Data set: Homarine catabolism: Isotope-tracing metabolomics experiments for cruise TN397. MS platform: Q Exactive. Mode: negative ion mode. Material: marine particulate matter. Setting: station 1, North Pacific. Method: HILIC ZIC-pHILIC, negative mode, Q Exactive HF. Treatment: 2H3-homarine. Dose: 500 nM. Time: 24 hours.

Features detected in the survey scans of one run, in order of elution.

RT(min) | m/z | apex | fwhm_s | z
8.37 | 69.0082 | 3.1e5 | 8 | -
8.37 | 198.0782 | 3.0e5 | 6 | -
8.37 | 165.0775 | 3.0e5 | 6 | -
8.37 | 139.0505 | 2.9e5 | 6 | -
8.37 | 187.0620 | 2.9e5 | 4 | -
8.37 | 104.0243 | 2.9e5 | 5 | -
8.37 | 135.0555 | 2.9e5 | 5 | -
8.37 | 152.0457 | 2.7e5 | 5 | -
8.37 | 96.0080 | 2.7e5 | 6 | -
8.37 | 162.0777 | 2.7e5 | 4 | -
8.37 | 146.0351 | 2.6e5 | 5 | -
8.37 | 72.9919 | 2.5e5 | 7 | -
8.37 | 98.0349 | 2.4e5 | 5 | -
8.37 | 164.0823 | 2.2e5 | 5 | -
8.37 | 87.0076 | 2.2e5 | 12 | -
8.37 | 123.0189 | 2.1e5 | 3 | -
8.37 | 94.0287 | 2.0e5 | 6 | -
8.37 | 112.0395 | 2.0e5 | 8 | -
8.37 | 74.9926 | 1.8e5 | 9 | -
8.37 | 99.0553 | 1.8e5 | 5 | -
8.37 | 89.0133 | 1.7e5 | 14 | -
8.37 | 119.0604 | 1.6e5 | 8 | -
8.37 | 112.0142 | 1.5e5 | 5 | -
8.37 | 191.0568 | 1.5e5 | 8 | -
8.37 | 88.0028 | 1.2e5 | 28 | -
8.37 | 87.0188 | 1.0e5 | 42 | -
8.37 | 71.0126 | 9.5e4 | 39 | -
8.40 | 72.0079 | 8.8e4 | 9 | -
8.42 | 102.0549 | 2.0e5 | 57 | -
8.42 | 301.6833 | 9.4e4 | 16 | -
8.43 | 262.7386 | 1.5e5 | 20 | -
8.43 | 174.9061 | 1.1e5 | 16 | -
8.43 | 218.8958 | 1.0e5 | 12 | -
8.45 | 255.8817 | 8.7e4 | 15 | -
8.45 | 129.0547 | 6.2e4 | 32 | -
8.47 | 356.8751 | 5.7e4 | 11 | -
8.47 | 181.8415 | 4.5e4 | 7 | -
8.48 | 116.0706 | 9.5e4 | 25 | -
8.48 | 135.0553 | 8.5e4 | 26 | -
8.48 | 73.0157 | 7.9e4 | 34 | -
8.50 | 61.0271 | 1.3e5 | 30 | -
8.50 | 176.9040 | 1.2e5 | 39 | -
8.50 | 256.2362 | 7.1e4 | 12 | -
8.50 | 200.0937 | 6.7e4 | 10 | -
8.50 | 95.0603 | 5.5e4 | 18 | -
8.51 | 330.8616 | 1.0e5 | 23 | -
8.51 | 332.8595 | 9.7e4 | 24 | -
8.53 | 100.0029 | 5.2e4 | 5 | -
8.53 | 158.0465 | 5.1e4 | 5 | -
8.54 | 187.0619 | 7.8e4 | 25 | -
8.54 | 161.0825 | 7.5e4 | 11 | -
8.54 | 101.0345 | 5.1e4 | 53 | -
8.54 | 148.0620 | 4.7e4 | 5 | -
8.56 | 107.0433 | 3.7e5 | 8 | -
8.56 | 138.0663 | 2.0e5 | 8 | -
8.56 | 107.0370 | 8.9e4 | 14 | -
8.56 | 135.0302 | 6.8e4 | 7 | -
8.56 | 82.9598 | 5.9e4 | 40 | -
8.56 | 94.0034 | 5.2e4 | 6 | -
8.56 | 115.0502 | 4.9e4 | 7 | -
8.56 | 171.1383 | 4.6e4 | 25 | -
8.57 | 84.0272 | 6.3e4 | 11 | -
8.57 | 78.9657 | 6.3e4 | 22 | -
8.57 | 191.0930 | 4.8e4 | 6 | -
8.57 | 152.0457 | 4.5e4 | 6 | -
8.57 | 193.0726 | 3.7e4 | 5 | -
8.59 | 96.9837 | 1.2e5 | 89 | -
8.59 | 253.8837 | 1.2e5 | 23 | -
8.59 | 136.0394 | 8.5e4 | 14 | -
8.59 | 115.0037 | 3.8e4 | 18 | -
8.60 | 211.9116 | 4.9e4 | 9 | -
8.62 | 61.0012 | 3.3e5 | 12 | -
8.62 | 154.0865 | 4.5e4 | 27 | -
8.62 | 136.9904 | 4.1e4 | 7 | -
8.64 | 160.0620 | 9.6e4 | 21 | -
8.64 | 133.0590 | 8.5e4 | 18 | -
8.64 | 188.0929 | 4.2e4 | 7 | -
8.65 | 165.0186 | 7.2e4 | 37 | -
8.65 | 112.0393 | 4.8e4 | 24 | -
8.67 | 199.1700 | 4.7e4 | 8 | -
8.68 | 85.0396 | 4.9e4 | 14 | -
8.68 | 283.6371 | 3.9e4 | 22 | -
8.70 | 172.9572 | 2.5e5 | 18 | -
8.70 | 139.9372 | 4.3e4 | 9 | -
8.71 | 95.9750 | 8.0e4 | 69 | -
8.73 | 110.0430 | 7.4e4 | 30 | -
8.73 | 154.9465 | 6.4e4 | 18 | -
8.73 | 194.9054 | 4.6e4 | 32 | -
8.74 | 180.0520 | 1.3e5 | 13 | -
8.74 | 185.0826 | 6.0e4 | 14 | -
8.74 | 174.0777 | 4.9e4 | 5 | -
8.77 | 61.0042 | 9.9e4 | 23 | -
8.77 | 61.2216 | 4.9e4 | 9 | -
8.77 | 115.0058 | 4.7e4 | 7 | -
8.79 | 165.0774 | 8.2e4 | 12 | -
8.79 | 190.0728 | 7.4e4 | 59 | -
8.79 | 117.0189 | 7.0e4 | 8 | -
8.79 | 201.0775 | 6.1e4 | 16 | -
8.79 | 204.0885 | 4.9e4 | 21 | -
8.79 | 100.0029 | 4.8e4 | 32 | -
8.79 | 94.0034 | 3.9e4 | 6 | -
8.79 | 126.0298 | 3.7e4 | 12 | -
8.80 | 200.0938 | 4.5e4 | 8 | -
8.83 | 122.0348 | 2.5e5 | 15 | -
8.83 | 171.0669 | 2.1e5 | 26 | -
8.83 | 137.9396 | 1.6e5 | 53 | -
8.83 | 198.0781 | 8.9e4 | 7 | -
8.83 | 101.0233 | 8.3e4 | 15 | -
8.83 | 123.0666 | 6.5e4 | 6 | -
8.83 | 225.0890 | 4.3e4 | 9 | -
8.85 | 216.0888 | 5.8e4 | 29 | -
8.88 | 84.0272 | 5.9e4 | 37 | -
8.88 | 215.0094 | 4.0e4 | 56 | -
8.90 | 108.0556 | 9.5e4 | 8 | -
8.90 | 135.9700 | 6.5e4 | 40 | -
8.90 | 158.0464 | 4.7e4 | 30 | -
8.90 | 93.0002 | 3.9e4 | 12 | -
8.90 | 114.9352 | 3.8e4 | 7 | -
8.91 | 108.0385 | 6.8e4 | 32 | -
8.91 | 174.0776 | 6.2e4 | 37 | -
8.93 | 107.0369 | 6.8e4 | 13 | -
8.94 | 177.0775 | 1.3e5 | 20 | -
8.94 | 135.8938 | 7.3e4 | 38 | -
8.94 | 94.0035 | 5.8e4 | 6 | -
8.94 | 191.0932 | 5.6e4 | 41 | -
8.94 | 74.9607 | 4.9e4 | 26 | -
8.94 | 148.0619 | 4.9e4 | 16 | -
8.94 | 115.0502 | 4.5e4 | 11 | -
8.94 | 95.0603 | 4.5e4 | 6 | -
8.96 | 169.8333 | 6.1e4 | 32 | -
8.96 | 132.8992 | 5.2e4 | 25 | -
8.98 | 61.0272 | 8.3e4 | 30 | -
8.98 | 132.8668 | 7.1e4 | 11 | -
8.98 | 167.8360 | 5.2e4 | 41 | -
8.98 | 183.9510 | 4.9e4 | 31 | -
8.99 | 136.8906 | 2.1e5 | 57 | -
8.99 | 186.0182 | 6.3e4 | 10 | -
9.01 | 123.0666 | 5.2e4 | 20 | -
9.04 | 132.9533 | 1.7e5 | 26 | -
9.04 | 152.0378 | 5.1e4 | 8 | -
9.05 | 133.0145 | 5.7e4 | 10 | -
9.05 | 151.0616 | 5.0e4 | 73 | -
9.07 | 130.0400 | 3.3e5 | 16 | -
9.07 | 163.0617 | 2.8e5 | 35 | -
9.07 | 125.0346 | 1.3e5 | 16 | -
9.07 | 89.0133 | 9.9e4 | 6 | -
9.07 | 61.0360 | 9.4e4 | 36 | -
9.07 | 152.0457 | 9.3e4 | 16 | -
9.07 | 140.0456 | 8.0e4 | 36 | -
9.07 | 137.0459 | 5.6e4 | 26 | -
9.07 | 112.0393 | 5.3e4 | 11 | -
9.07 | 143.0354 | 5.0e4 | 7 | -
9.07 | 150.0299 | 5.0e4 | 41 | -
9.07 | 110.0237 | 4.2e4 | 30 | -
9.07 | 151.0389 | 4.0e4 | 12 | -
9.07 | 129.0298 | 3.9e4 | 8 | -
9.07 | 151.0446 | 3.8e4 | 13 | -
9.08 | 148.0507 | 3.5e5 | 13 | -
9.08 | 133.0509 | 3.4e5 | 27 | -
9.08 | 65.9973 | 2.8e5 | 5 | -
9.08 | 122.0349 | 2.7e5 | 15 | -
9.08 | 76.9868 | 2.5e5 | 7 | -
9.08 | 157.0512 | 2.4e5 | 15 | -
9.08 | 159.0668 | 2.2e5 | 15 | -
9.08 | 116.0243 | 1.4e5 | 16 | -
9.08 | 84.0192 | 1.4e5 | 6 | -
9.08 | 172.0622 | 9.4e4 | 7 | -
9.08 | 161.0825 | 7.8e4 | 16 | -
9.08 | 120.0192 | 7.5e4 | 44 | -
9.08 | 139.0504 | 6.8e4 | 11 | -
9.08 | 98.0348 | 6.8e4 | 6 | -
9.08 | 164.0458 | 6.4e4 | 19 | -
9.08 | 166.0615 | 5.1e4 | 18 | -
9.08 | 164.0822 | 4.7e4 | 9 | -
9.08 | 79.0289 | 4.5e4 | 10 | -
9.08 | 205.0729 | 4.1e4 | 5 | -
9.08 | 117.0910 | 3.8e4 | 35 | -
9.10 | 189.0776 | 1.1e5 | 16 | -
9.10 | 200.0937 | 5.3e4 | 20 | -
9.10 | 94.0399 | 4.7e4 | 14 | -
9.10 | 61.0430 | 3.7e4 | 10 | -
9.12 | 160.0508 | 7.9e4 | 12 | -
9.12 | 170.9962 | 7.3e4 | 21 | -
9.12 | 179.0567 | 5.0e4 | 26 | -
9.12 | 174.0665 | 4.6e4 | 12 | -
9.12 | 121.0590 | 4.3e4 | 12 | -
9.12 | 188.0572 | 4.2e4 | 20 | -
9.12 | 119.0353 | 3.8e4 | 6 | -
9.13 | 130.9563 | 3.6e5 | 38 | -
9.13 | 136.8765 | 8.7e4 | 31 | -
9.13 | 182.9295 | 6.1e4 | 23 | -
9.13 | 159.9046 | 4.4e4 | 30 | -
9.15 | 109.0508 | 4.6e4 | 13 | -
9.15 | 191.0568 | 3.9e4 | 7 | -
9.15 | 148.0620 | 3.8e4 | 14 | -
9.15 | 204.0885 | 3.7e4 | 9 | -
9.16 | 244.0826 | 1.3e5 | 24 | -
9.16 | 93.0447 | 4.2e4 | 13 | -
9.16 | 169.0511 | 4.2e4 | 32 | -
9.18 | 138.8743 | 1.1e5 | 20 | -
9.18 | 96.9207 | 6.8e4 | 16 | -
9.18 | 242.1037 | 5.1e4 | 17 | -
9.18 | 211.9309 | 4.9e4 | 22 | -
9.18 | 208.1098 | 4.7e4 | 7 | -
9.18 | 328.1686 | 4.3e4 | 14 | -
9.19 | 155.9103 | 2.1e5 | 26 | -
9.19 | 209.9338 | 1.2e5 | 21 | -
9.19 | 286.9120 | 1.0e5 | 36 | -
9.19 | 61.9981 | 8.4e4 | 42 | -
9.19 | 312.9087 | 6.1e4 | 18 | -
9.19 | 288.9090 | 5.4e4 | 23 | -
9.19 | 154.0865 | 4.3e4 | 26 | -
9.19 | 78.9657 | 4.1e4 | 29 | -
9.19 | 185.9490 | 4.0e4 | 59 | -
9.19 | 199.1698 | 3.7e4 | 14 | -
9.21 | 173.0461 | 7.9e4 | 21 | -
9.24 | 157.9074 | 1.6e5 | 20 | -
9.24 | 232.9245 | 5.5e4 | 35 | -
9.25 | 202.0731 | 8.0e4 | 16 | -
9.25 | 412.1476 | 5.8e4 | 12 | -
9.25 | 151.0504 | 4.5e4 | 14 | -
9.25 | 115.0291 | 4.3e4 | 15 | -
9.25 | 92.0324 | 4.1e4 | 23 | -
9.25 | 116.0342 | 4.1e4 | 19 | -
9.25 | 258.9211 | 4.0e4 | 26 | -
9.25 | 194.8035 | 3.7e4 | 10 | -
9.27 | 61.0173 | 2.5e5 | 8 | -
9.27 | 330.9192 | 1.2e5 | 20 | 1
9.30 | 108.9364 | 4.5e4 | 24 | -
9.32 | 332.9159 | 5.8e4 | 20 | -
9.32 | 142.0401 | 4.6e4 | 48 | -
9.33 | 131.0353 | 3.4e5 | 26 | -
9.33 | 257.9391 | 2.0e5 | 54 | -
9.33 | 133.0397 | 7.6e4 | 20 | -
9.33 | 210.0782 | 4.7e4 | 39 | -
9.33 | 61.0047 | 4.3e4 | 7 | -
9.33 | 117.0190 | 4.0e4 | 24 | -
9.35 | 122.0349 | 2.3e5 | 6 | -
9.35 | 158.0463 | 6.1e4 | 9 | -
9.35 | 174.0666 | 3.7e4 | 12 | -
9.36 | 196.0645 | 1.5e5 | 68 | -
9.36 | 225.0891 | 4.5e4 | 25 | -
9.38 | 61.0167 | 3.9e5 | 6 | -
9.39 | 247.0606 | 5.8e4 | 64 | -
9.41 | 96.9209 | 7.3e4 | 8 | -
9.41 | 183.0670 | 4.8e4 | 23 | -
9.41 | 94.0399 | 3.7e4 | 31 | -
9.42 | 259.9362 | 7.1e4 | 71 | -
9.44 | 162.0770 | 7.8e4 | 18 | -
9.44 | 183.9510 | 4.4e4 | 33 | -
9.45 | 112.9220 | 6.5e4 | 18 | -
9.45 | 122.0713 | 3.7e4 | 15 | -
9.48 | 61.0014 | 1.4e5 | 6 | -
9.48 | 188.0927 | 5.6e4 | 39 | -
9.50 | 248.0532 | 2.4e5 | 123 | -
9.52 | 91.0209 | 1.2e5 | 21 | -
9.52 | 92.9588 | 5.4e4 | 50 | -
9.53 | 94.9239 | 3.8e5 | 58 | -
9.53 | 61.0271 | 5.4e4 | 34 | -
9.55 | 61.0166 | 2.6e5 | 9 | -
9.55 | 162.0956 | 6.0e4 | 12 | -
9.56 | 213.0734 | 4.6e4 | 7 | -
9.58 | 223.0601 | 4.8e4 | 9 | -
9.58 | 158.0715 | 3.8e4 | 14 | -
9.61 | 61.0044 | 4.5e4 | 13 | -
9.64 | 96.9207 | 7.8e4 | 13 | -
9.64 | 114.0550 | 6.3e4 | 9 | -
9.64 | 186.0432 | 5.2e4 | 5 | -
9.64 | 116.0010 | 4.7e4 | 10 | -
9.65 | 122.0349 | 2.5e5 | 53 | -
9.65 | 99.0188 | 1.4e5 | 20 | -
9.65 | 80.0241 | 1.1e5 | 4 | -
9.65 | 104.0242 | 1.1e5 | 5 | -
9.65 | 172.0276 | 1.0e5 | 52 | -
9.65 | 195.0438 | 4.9e4 | 21 | -
9.65 | 160.0275 | 4.2e4 | 7 | -
9.65 | 145.0166 | 4.1e4 | 6 | -
9.65 | 92.0324 | 4.0e4 | 16 | -
9.75 | 178.0615 | 3.8e4 | 13 | -
9.78 | 90.0086 | 2.4e5 | 18 | -
9.78 | 93.0083 | 2.4e5 | 50 | -
9.78 | 148.0507 | 2.4e5 | 33 | -
9.78 | 116.0243 | 1.4e5 | 19 | -
9.78 | 76.9868 | 1.3e5 | 6 | -
9.78 | 89.0133 | 1.3e5 | 30 | -
9.78 | 96.9207 | 6.8e4 | 9 | -
9.78 | 183.0669 | 6.2e4 | 8 | -
9.78 | 200.0937 | 5.8e4 | 15 | -
9.78 | 213.0887 | 5.0e4 | 10 | -
9.78 | 225.0891 | 4.8e4 | 32 | -
9.78 | 117.0195 | 4.6e4 | 8 | -
9.78 | 142.0401 | 4.2e4 | 18 | -
9.78 | 216.0888 | 3.9e4 | 29 | -
9.79 | 61.0011 | 1.8e5 | 6 | -
9.79 | 99.0188 | 1.1e5 | 9 | -
9.79 | 84.0272 | 4.9e4 | 20 | -
9.79 | 210.0782 | 3.8e4 | 21 | -
9.81 | 108.9009 | 3.9e4 | 19 | -
9.82 | 194.8035 | 4.7e4 | 32 | -
9.84 | 155.0011 | 1.5e5 | 56 | -
9.85 | 108.0192 | 1.5e5 | 19 | -
9.89 | 142.9719 | 2.8e5 | 16 | -
9.89 | 99.0076 | 3.9e4 | 7 | -
9.92 | 244.0826 | 2.1e5 | 13 | 1
9.92 | 99.0188 | 1.1e5 | 12 | -
9.93 | 169.0512 | 4.0e4 | 13 | -
9.93 | 146.0544 | 3.9e4 | 34 | -
9.93 | 137.0459 | 3.9e4 | 24 | -
9.95 | 111.0553 | 7.9e4 | 34 | -
9.95 | 138.0299 | 4.6e4 | 20 | -
9.95 | 414.1632 | 4.6e4 | 16 | -
9.96 | 87.9714 | 3.5e5 | 18 | -
9.96 | 450.1401 | 7.0e4 | 15 | -
9.96 | 143.0353 | 4.5e4 | 6 | -
9.96 | 187.0971 | 4.1e4 | 12 | -
9.96 | 200.0936 | 3.9e4 | 18 | -
9.96 | 158.0715 | 3.8e4 | 18 | -
9.99 | 480.9090 | 5.1e4 | 20 | -
10.02 | 61.0174 | 1.7e5 | 12 | -
10.02 | 116.0010 | 3.9e4 | 35 | -
10.04 | 94.9239 | 3.1e5 | 6 | -
10.04 | 96.9209 | 6.6e4 | 25 | -
10.06 | 61.9981 | 3.8e4 | 15 | -
10.09 | 74.9390 | 3.7e5 | 24 | -
10.09 | 162.0955 | 1.3e5 | 12 | -
10.09 | 91.9655 | 6.5e4 | 15 | -
10.09 | 289.0698 | 6.2e4 | 12 | -
10.18 | 120.0556 | 2.6e5 | 24 | -
10.18 | 99.0187 | 9.7e4 | 8 | -
10.20 | 86.0236 | 8.9e4 | 24 | -
10.20 | 80.0242 | 8.6e4 | 42 | -
10.20 | 138.0663 | 6.4e4 | 13 | -
10.20 | 131.0007 | 4.1e4 | 36 | -
10.21 | 94.9239 | 3.2e5 | 14 | -
10.23 | 99.0188 | 7.9e4 | 19 | -
10.23 | 80.9737 | 4.1e4 | 24 | -
10.24 | 250.0487 | 6.5e4 | 84 | -
10.34 | 94.9239 | 3.4e5 | 8 | -
10.40 | 695.9991 | 4.1e4 | 13 | -
10.41 | 91.0290 | 3.1e5 | 8 | -
10.46 | 90.0086 | 1.9e5 | 9 | -
10.47 | 154.0170 | 1.5e5 | 13 | -
10.47 | 146.0351 | 6.0e4 | 9 | -
10.47 | 184.0622 | 5.2e4 | 11 | -
10.47 | 174.0246 | 4.8e4 | 8 | -
10.49 | 94.9239 | 3.5e5 | 11 | -
10.52 | 695.3333 | 5.5e4 | 31 | -
10.54 | 107.0357 | 1.9e5 | 4 | -
10.58 | 598.4933 | 6.7e4 | 13 | -
10.58 | 837.3408 | 4.1e4 | 13 | -
10.58 | 514.9941 | 3.7e4 | 14 | -
10.60 | 61.0173 | 1.1e5 | 9 | -
10.60 | 96.9184 | 6.4e4 | 8 | -
10.61 | 94.9239 | 3.3e5 | 9 | -
10.61 | 167.0203 | 2.5e5 | 12 | -
10.63 | 96.9209 | 6.6e4 | 32 | -
10.63 | 694.6680 | 6.4e4 | 21 | -
10.66 | 245.0431 | 2.0e5 | 11 | -
10.66 | 839.3383 | 4.3e4 | 8 | -
10.67 | 160.0607 | 9.1e4 | 10 | -
10.69 | 119.0894 | 3.8e4 | 6 | -
10.71 | 135.0288 | 1.8e5 | 12 | -
10.71 | 145.0688 | 8.2e4 | 7 | -
10.71 | 838.0064 | 7.8e4 | 12 | -
10.72 | 461.9910 | 1.1e5 | 17 | -
10.72 | 382.4862 | 8.8e4 | 16 | -
10.72 | 624.9951 | 7.4e4 | 13 | -
10.72 | 498.3251 | 4.9e4 | 14 | -
10.72 | 840.0037 | 4.8e4 | 16 | -
10.74 | 108.9187 | 2.1e5 | 32 | -
10.74 | 146.9661 | 5.0e4 | 30 | -
10.75 | 128.9982 | 3.7e4 | 45 | -
10.77 | 291.0667 | 4.2e4 | 12 | -
10.78 | 94.9239 | 3.2e5 | 9 | -
10.78 | 409.9862 | 1.8e5 | 25 | -
10.78 | 515.9927 | 1.1e5 | 25 | -
10.78 | 517.9902 | 9.1e4 | 19 | -
10.78 | 519.9867 | 6.5e4 | 11 | -
10.78 | 434.4907 | 6.2e4 | 15 | -
10.78 | 498.9906 | 6.1e4 | 15 | -
10.78 | 837.3396 | 5.7e4 | 15 | -
10.78 | 678.9958 | 5.6e4 | 7 | -
10.78 | 385.4819 | 4.6e4 | 14 | -
10.78 | 458.9958 | 3.8e4 | 24 | -
10.80 | 301.9827 | 3.4e5 | 27 | -
10.80 | 356.9831 | 2.1e5 | 32 | -
10.80 | 355.9845 | 1.6e5 | 24 | -
10.80 | 174.0764 | 1.6e5 | 9 | -
10.80 | 407.9892 | 1.2e5 | 26 | -
10.80 | 61.0168 | 1.2e5 | 6 | -
10.80 | 411.9832 | 1.0e5 | 25 | -
10.80 | 358.9802 | 1.0e5 | 14 | -
10.80 | 289.0698 | 9.7e4 | 11 | -
10.80 | 490.4900 | 9.3e4 | 8 | -
10.80 | 327.4858 | 9.0e4 | 30 | -
10.80 | 353.9875 | 7.3e4 | 10 | -
10.80 | 836.0090 | 6.7e4 | 12 | -
10.80 | 625.9937 | 6.3e4 | 9 | -
10.80 | 492.4866 | 5.5e4 | 6 | -
10.80 | 695.9995 | 4.6e4 | 21 | -
